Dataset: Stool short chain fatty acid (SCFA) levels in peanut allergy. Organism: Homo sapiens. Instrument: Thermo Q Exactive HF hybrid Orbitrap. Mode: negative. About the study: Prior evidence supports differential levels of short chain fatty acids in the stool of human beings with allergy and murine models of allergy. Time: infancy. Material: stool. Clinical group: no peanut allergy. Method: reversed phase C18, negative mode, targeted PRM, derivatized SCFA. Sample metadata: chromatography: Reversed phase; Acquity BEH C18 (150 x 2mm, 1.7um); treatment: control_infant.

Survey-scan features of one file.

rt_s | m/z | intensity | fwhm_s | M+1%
371 | 191.019 | 7.0e3 | 5 | -
372 | 353.959 | 2.0e4 | 3 | -
372 | 355.957 | 1.5e4 | 3 | -
372 | 209.921 | 1.1e4 | 19 | -
372 | 332.932 | 6.4e3 | 4 | -
372 | 199.002 | 5.8e3 | 10 | -
372 | 174.828 | 7.0e3 | 11 | -
372 | 235.020 | 6.6e3 | 6 | -
372 | 163.846 | 6.6e3 | 16 | -
372 | 326.904 | 7.8e3 | 54 | -
372 | 231.009 | 6.6e3 | 5 | -
373 | 170.833 | 2.6e4 | 63 | -
373 | 279.074 | 9.3e3 | 3 | -
373 | 207.984 | 9.0e3 | 5 | -
373 | 235.990 | 2.5e4 | 5 | -
373 | 206.840 | 8.4e3 | 44 | -
373 | 435.110 | 6.3e3 | 2 | -
373 | 242.875 | 5.9e3 | 4 | -
373 | 247.004 | 5.8e3 | 1 | -
374 | 218.854 | 6.9e3 | 45 | -
374 | 165.019 | 1.8e4 | 31 | -
374 | 184.897 | 5.9e3 | 16 | -
374 | 237.907 | 5.8e3 | 6 | -
375 | 307.003 | 6.1e3 | 8 | -
375 | 191.019 | 6.7e3 | 11 | -
375 | 196.894 | 5.9e3 | 10 | -
375 | 174.997 | 9.9e3 | 10 | -
375 | 235.861 | 2.4e4 | 5 | -
375 | 336.168 | 5.9e3 | 1 | -
376 | 290.991 | 6.0e3 | 3 | -
376 | 309.084 | 8.5e3 | 3 | -
377 | 322.152 | 6.2e3 | 2 | -
377 | 351.095 | 2.0e4 | 3 | -
377 | 353.857 | 6.1e3 | 3 | -
377 | 235.863 | 2.1e4 | 3 | -
377 | 323.100 | 1.9e4 | 3 | -
377 | 397.101 | 1.1e4 | 3 | -
378 | 420.860 | 6.5e3 | 11 | -
378 | 284.071 | 5.7e3 | 2 | -
378 | 346.124 | 1.7e4 | 1 | -
